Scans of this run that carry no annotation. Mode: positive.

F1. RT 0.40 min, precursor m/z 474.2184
|m/z|rel_int|
|---|---|
|86.098|497|
|130.050|49|
|132.102|1000|
|133.105|99|
|136.062|102|
|254.090|61|
|268.103|54|

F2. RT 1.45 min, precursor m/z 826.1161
|m/z|rel_int|
|---|---|
|188.071|312|
|189.074|57|
|205.068|94|
|205.097|214|
|622.030|1000|
|623.031|136|

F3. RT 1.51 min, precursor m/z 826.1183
|m/z|rel_int|
|---|---|
|188.071|325|
|189.075|46|
|205.070|59|
|205.097|189|
|622.030|1000|
|623.032|145|

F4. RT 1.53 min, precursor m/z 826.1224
|m/z|rel_int|
|---|---|
|188.071|355|
|189.074|54|
|205.072|56|
|205.097|170|
|622.029|1000|
|623.032|140|

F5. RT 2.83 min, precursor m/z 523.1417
|m/z|rel_int|
|---|---|
|120.082|325|
|136.076|88|
|159.113|339|
|187.108|161|
|197.129|78|
|207.112|137|
|215.031|92|
|243.130|80|
|331.101|236|
|523.142|1000|

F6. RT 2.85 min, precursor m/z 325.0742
|m/z|rel_int|
|---|---|
|70.067|54|
|128.063|178|
|129.070|248|
|151.039|59|
|157.066|375|
|164.095|88|
|173.060|126|
|185.060|1000|
|186.063|97|
|229.157|59|

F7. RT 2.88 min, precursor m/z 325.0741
|m/z|rel_int|
|---|---|
|70.068|125|
|128.063|155|
|129.071|208|
|151.040|80|
|157.066|345|
|158.068|72|
|173.060|80|
|185.060|1000|
|186.063|100|
|229.155|399|

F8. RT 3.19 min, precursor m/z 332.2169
|m/z|rel_int|
|---|---|
|86.098|739|
|110.071|69|
|120.082|58|
|132.079|48|
|132.103|130|
|173.129|1000|
|174.132|133|
|219.132|51|
|271.089|58|
|272.101|46|

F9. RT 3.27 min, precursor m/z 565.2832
|m/z|rel_int|
|---|---|
|86.097|167|
|157.137|176|
|283.060|206|
|313.071|638|
|337.071|261|
|397.092|271|
|415.102|238|
|433.114|375|
|434.120|191|
|565.283|1000|

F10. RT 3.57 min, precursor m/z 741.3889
|m/z|rel_int|
|---|---|
|133.087|29|
|136.075|30|
|177.113|37|
|184.073|31|
|229.161|33|
|286.174|31|
|420.225|30|
|427.234|32|
|739.344|29|
|741.387|1000|

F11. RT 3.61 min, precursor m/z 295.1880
|m/z|rel_int|
|---|---|
|120.081|49|
|191.035|260|
|194.047|98|
|231.058|72|
|293.148|55|
|295.188|1000|

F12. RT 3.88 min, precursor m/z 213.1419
|m/z|rel_int|
|---|---|
|95.013|45|
|111.037|74|
|113.016|280|
|129.048|1000|
|130.048|99|
|131.028|158|
|145.043|346|
|179.100|58|
|195.131|61|
|213.142|113|

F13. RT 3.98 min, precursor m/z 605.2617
|m/z|rel_int|
|---|---|
|133.085|49|
|229.152|62|
|293.136|56|
|293.171|71|
|295.156|133|
|295.187|521|
|296.191|69|
|333.063|1000|
|334.062|126|
|335.061|48|

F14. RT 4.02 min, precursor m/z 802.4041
|m/z|rel_int|
|---|---|
|136.076|243|
|173.093|1000|
|173.129|102|
|201.124|152|
|266.151|84|
|274.138|130|
|359.171|140|
|364.188|121|
|629.330|108|
|785.385|98|

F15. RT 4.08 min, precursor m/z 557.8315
|m/z|rel_int|
|---|---|
|87.050|178|
|89.059|617|
|133.086|1000|
|144.079|273|
|159.093|172|
|166.090|343|
|177.112|429|
|277.096|185|
|278.102|149|
|327.158|200|

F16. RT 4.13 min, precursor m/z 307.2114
|m/z|rel_int|
|---|---|
|121.016|65|
|137.006|174|
|153.004|248|
|155.019|435|
|171.014|1000|
|172.014|148|
|173.014|83|
|189.019|67|
|219.028|108|
|221.047|62|

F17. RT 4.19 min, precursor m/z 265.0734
|m/z|rel_int|
|---|---|
|133.030|68|
|145.028|207|
|161.024|106|
|189.018|1000|
|190.021|107|
|207.029|515|
|208.031|68|

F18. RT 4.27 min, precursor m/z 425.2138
|m/z|rel_int|
|---|---|
|196.958|52|
|200.103|97|
|255.093|51|
|293.174|100|
|423.198|1000|
|425.211|784|

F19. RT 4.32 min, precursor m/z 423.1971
|m/z|rel_int|
|---|---|
|109.102|32|
|291.155|72|
|423.199|1000|

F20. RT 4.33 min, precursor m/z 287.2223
|m/z|rel_int|
|---|---|
|83.049|53|
|137.008|131|
|153.002|209|
|155.020|368|
|156.998|122|
|171.014|1000|
|172.015|58|
|175.008|55|
|177.012|53|
|189.022|50|

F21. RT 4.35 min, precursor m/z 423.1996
|m/z|rel_int|
|---|---|
|95.086|42|
|120.082|41|
|159.115|48|
|251.125|52|
|291.154|163|
|423.201|1000|

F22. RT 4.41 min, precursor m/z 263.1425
|m/z|rel_int|
|---|---|
|125.011|111|
|133.007|144|
|184.053|86|
|193.014|75|
|203.070|1000|
|204.071|96|
|212.047|272|
|227.071|155|
|230.058|198|
|245.080|704|

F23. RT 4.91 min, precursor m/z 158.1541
|m/z|rel_int|
|---|---|
|102.093|447|
|134.575|90|
|158.154|1000|

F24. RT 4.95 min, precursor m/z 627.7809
|m/z|rel_int|
|---|---|
|73.031|141|
|80.055|210|
|87.046|146|
|89.060|697|
|102.068|351|
|124.081|397|
|133.086|1000|
|146.094|222|
|177.111|466|
|221.139|141|

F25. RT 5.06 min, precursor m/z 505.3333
|m/z|rel_int|
|---|---|
|168.056|63|
|505.334|1000|

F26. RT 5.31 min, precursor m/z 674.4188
|m/z|rel_int|
|---|---|
|126.026|68|
|185.098|1000|
|186.104|156|
|228.086|65|
|229.086|106|
|230.095|395|
|274.273|190|
|630.433|248|
|631.427|134|
|674.425|265|

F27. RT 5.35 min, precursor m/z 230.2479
|m/z|rel_int|
|---|---|
|212.237|188|
|230.247|1000|

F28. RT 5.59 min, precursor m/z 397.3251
|m/z|rel_int|
|---|---|
|133.972|83|
|151.979|40|
|379.226|54|
|379.314|1000|
|380.315|351|
|381.318|80|
|397.322|235|

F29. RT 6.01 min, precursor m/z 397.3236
|m/z|rel_int|
|---|---|
|157.063|57|
|213.054|649|
|214.056|65|
|321.333|43|
|379.313|1000|
|380.317|253|
|381.315|81|
|397.324|123|

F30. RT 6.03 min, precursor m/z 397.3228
|m/z|rel_int|
|---|---|
|133.970|52|
|213.055|174|
|379.314|1000|
|380.316|349|
|381.322|51|
|397.324|97|

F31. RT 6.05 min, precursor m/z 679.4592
|m/z|rel_int|
|---|---|
|679.364|41|
|679.459|1000|

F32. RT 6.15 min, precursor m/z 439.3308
|m/z|rel_int|
|---|---|
|149.060|48|
|173.106|66|
|174.114|60|
|198.114|72|
|341.221|101|
|391.145|72|
|439.331|1000|

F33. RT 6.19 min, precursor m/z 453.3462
|m/z|rel_int|
|---|---|
|187.123|84|
|212.130|64|
|355.236|194|
|423.174|52|
|453.350|1000|

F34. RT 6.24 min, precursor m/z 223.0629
|m/z|rel_int|
|---|---|
|155.977|374|
|191.004|484|
|209.009|1000|
|210.018|309|

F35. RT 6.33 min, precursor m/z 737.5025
|m/z|rel_int|
|---|---|
|737.501|1000|

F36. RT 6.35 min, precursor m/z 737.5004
|m/z|rel_int|
|---|---|
|737.500|1000|

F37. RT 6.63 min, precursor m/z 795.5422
|m/z|rel_int|
|---|---|
|795.415|42|
|795.541|1000|

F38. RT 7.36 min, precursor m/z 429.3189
|m/z|rel_int|
|---|---|
|381.181|45|
|413.273|180|
|414.276|31|
|415.278|35|
|429.318|1000|

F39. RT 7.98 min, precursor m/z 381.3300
|m/z|rel_int|
|---|---|
|113.016|25|
|129.048|401|
|131.028|74|
|145.043|317|
|347.286|39|
|363.320|132|
|364.319|39|
|365.295|91|
|366.299|34|
|381.329|1000|

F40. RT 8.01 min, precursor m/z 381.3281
|m/z|rel_int|
|---|---|
|111.038|41|
|113.016|37|
|129.048|435|
|131.027|64|
|145.043|248|
|347.288|41|
|363.318|156|
|364.321|41|
|365.299|73|
|381.330|1000|

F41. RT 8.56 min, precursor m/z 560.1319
|m/z|rel_int|
|---|---|
|223.064|203|
|224.066|188|
|225.061|350|
|226.059|197|
|300.062|145|
|301.059|318|
|302.060|222|
|357.069|325|
|358.069|234|
|560.132|1000|

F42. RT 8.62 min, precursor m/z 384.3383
|m/z|rel_int|
|---|---|
|111.119|592|
|303.304|714|
|338.340|1000|

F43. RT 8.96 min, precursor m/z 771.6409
|m/z|rel_int|
|---|---|
|184.072|111|
|768.545|55|
|769.486|55|
|769.673|68|
|771.648|1000|

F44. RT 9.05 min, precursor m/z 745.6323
|m/z|rel_int|
|---|---|
|148.999|54|
|184.074|268|
|467.411|78|
|468.404|41|
|489.396|64|
|545.462|43|
|573.486|53|
|603.536|260|
|604.535|85|
|745.631|1000|

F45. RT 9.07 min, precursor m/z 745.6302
|m/z|rel_int|
|---|---|
|148.999|43|
|184.073|241|
|467.408|90|
|468.408|48|
|489.382|55|
|551.510|44|
|573.486|69|
|603.532|219|
|604.544|61|
|745.633|1000|

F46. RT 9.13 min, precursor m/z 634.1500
|m/z|rel_int|
|---|---|
|223.063|216|
|225.061|208|
|287.008|179|
|299.062|204|
|301.059|264|
|355.068|167|
|356.070|240|
|357.067|522|
|358.069|366|
|634.150|1000|

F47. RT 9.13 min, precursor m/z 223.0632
|m/z|rel_int|
|---|---|
|132.959|277|
|155.975|626|
|159.947|245|
|169.032|196|
|177.955|361|
|191.002|235|
|207.036|287|
|209.011|1000|

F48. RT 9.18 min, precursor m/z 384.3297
|m/z|rel_int|
|---|---|
|92.053|71|
|344.333|29|
|382.329|22|
|382.442|36|
|384.329|1000|

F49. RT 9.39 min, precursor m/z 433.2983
|m/z|rel_int|
|---|---|
|197.012|604|
|198.992|338|
|213.007|1000|
|214.987|434|
|229.001|866|
|231.016|297|
|232.997|253|
|247.012|592|
|281.103|232|
|433.298|251|

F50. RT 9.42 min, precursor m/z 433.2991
|m/z|rel_int|
|---|---|
|197.012|997|
|198.012|248|
|198.991|575|
|213.006|1000|
|214.985|575|
|229.001|971|
|230.002|280|
|232.995|416|
|247.012|835|
|433.299|324|

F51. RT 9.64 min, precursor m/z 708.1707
|m/z|rel_int|
|---|---|
|223.064|266|
|225.060|237|
|299.062|261|
|301.060|339|
|355.070|270|
|356.071|409|
|357.068|603|
|358.068|394|
|361.026|306|
|708.169|1000|

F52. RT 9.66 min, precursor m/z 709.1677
|m/z|rel_int|
|---|---|
|223.063|94|
|299.062|156|
|301.057|131|
|356.069|112|
|357.067|209|
|358.073|175|
|359.070|127|
|361.029|119|
|707.169|1000|
|709.167|550|

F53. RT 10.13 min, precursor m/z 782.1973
|m/z|rel_int|
|---|---|
|223.064|418|
|299.062|642|
|300.062|359|
|301.060|459|
|355.070|760|
|356.071|758|
|357.068|1000|
|358.069|489|
|361.026|472|
|782.187|382|

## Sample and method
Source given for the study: food metagenome
MS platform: maXis
Preparation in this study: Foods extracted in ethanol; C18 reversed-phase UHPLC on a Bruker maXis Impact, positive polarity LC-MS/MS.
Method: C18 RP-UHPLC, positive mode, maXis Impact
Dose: 10x dilution
Extract: ethanol
Material: food
Dataset: FOOD Project - Plate 1
MassIVE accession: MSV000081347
